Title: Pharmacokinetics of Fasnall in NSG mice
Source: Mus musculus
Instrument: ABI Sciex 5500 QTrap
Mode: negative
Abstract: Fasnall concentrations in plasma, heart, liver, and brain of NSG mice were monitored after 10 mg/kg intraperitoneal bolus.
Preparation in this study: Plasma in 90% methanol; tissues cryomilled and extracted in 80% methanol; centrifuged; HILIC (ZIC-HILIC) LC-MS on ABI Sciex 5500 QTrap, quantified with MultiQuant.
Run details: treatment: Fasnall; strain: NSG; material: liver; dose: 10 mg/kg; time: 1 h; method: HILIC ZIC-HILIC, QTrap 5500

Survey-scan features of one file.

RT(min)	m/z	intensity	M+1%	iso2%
0.87	253.217	8.2e2	-	-
1.33	255.230	8.6e5	-	-
1.33	253.217	1.3e5	-	-
1.37	78.960	3.5e2	-	-
1.40	227.202	3.4e4	-	-
1.40	269.249	3.3e4	-	-
1.45	143.108	5.9e4	-	-
1.59	78.960	5.8e2	-	-
2.60	227.202	2.7e3	-	-
2.64	88.052	2.0e4	-	-
2.64	78.960	2.3e2	-	-
2.67	73.030	1.5e5	-	-
2.97	78.960	1.8e2	-	-
3.07	87.009	1.3e7	-	-
3.07	71.014	2.6e5	-	-
3.31	59.014	5.6e5	-	-
3.35	62.033	2.5e6	-	-
3.68	147.045	3.6e5	-	-
3.95	44.998	1.0e6	-	-
4.37	408.011	1.2e4	-	-
4.40	78.960	1.6e4	-	-
4.45	408.011	9.9e3	-	-
4.47	78.960	1.7e5	-	-
4.50	408.011	4.1e3	-	-
4.58	78.960	7.1e4	-	-
4.78	408.011	1.6e4	-	-
4.84	408.011	2.5e4	-	-
4.89	408.011	2.2e4	-	-
4.99	408.011	6.3e3	-	-
5.07	78.960	2.0e3	-	-
5.22	120.012	8.7e3	-	-
5.22	78.960	1.7e3	-	-
5.28	87.009	2.3e3	-	-
5.34	408.011	1.2e4	-	-
5.37	78.960	2.5e4	-	-
5.40	78.960	2.4e4	-	-
5.40	408.011	2.1e4	-	-
5.45	120.012	2.8e4	-	-
5.45	408.011	1.6e4	-	-
5.48	78.960	2.3e4	-	-
5.54	78.960	7.9e3	-	-
5.54	408.011	4.9e3	-	-
5.57	78.960	6.9e3	-	-
5.60	78.960	4.9e3	-	-
5.63	120.012	3.5e4	-	-
5.69	408.011	1.6e3	-	-
5.76	78.960	1.7e3	-	-
5.86	408.011	8.3e2	-	-
5.86	408.011	6.5e2	-	-
5.92	272.900	6.3e4	-	-
5.92	73.033	5.9e4	-	-
5.92	408.011	1.5e3	-	-
5.96	87.009	3.8e3	-	-
5.99	408.011	3.0e3	-	-
6.03	78.960	1.5e4	-	-
6.10	78.960	7.1e4	-	-
6.13	408.011	8.9e4	-	-
6.17	78.960	1.6e5	-	-
6.17	408.011	9.2e4	-	-
6.20	102.056	1.6e6	-	-
6.20	128.035	3.6e5	-	-
6.20	78.960	1.9e5	-	-
6.20	408.011	9.4e4	-	-
6.24	78.960	1.5e5	-	-
6.30	79.957	1.3e7	-	-
6.34	120.012	1.9e4	-	-
6.37	78.960	2.5e4	-	-
6.37	408.011	2.1e4	-	-
6.41	87.009	7.8e3	-	-
6.44	88.040	2.9e5	-	-
6.44	115.004	8.1e4	-	-
6.54	78.960	4.6e3	-	-
6.54	408.011	4.6e3	-	-
6.58	78.960	5.4e3	-	-
6.64	73.033	2.7e6	-	-
6.64	99.009	3.5e5	-	-
6.64	78.960	4.1e3	-	-
6.83	78.960	2.6e3	-	-
6.90	408.011	1.7e3	-	-
7.01	78.960	2.3e3	-	-
7.07	120.012	1.6e4	-	-
7.15	71.014	8.6e5	-	-
7.18	115.004	3.6e6	-	-
7.22	115.004	3.6e6	-	-
7.22	71.014	1.2e6	-	-
7.22	120.012	9.2e3	-	-
7.22	408.011	7.2e2	-	-
7.33	426.020	1.4e2	-	-
7.37	120.012	3.3e4	-	-
7.37	99.009	7.4e3	-	-
7.37	408.011	7.2e2	-	-
7.44	408.011	5.4e2	-	-
7.65	120.012	1.7e4	-	-
8.24	408.011	4.2e2	-	-
8.34	426.020	2.5e2	-	-
8.38	71.014	1.8e4	-	-
8.47	408.011	3.9e2	-	-
8.53	111.009	1.1e6	-	-
8.53	173.009	8.1e4	-	-
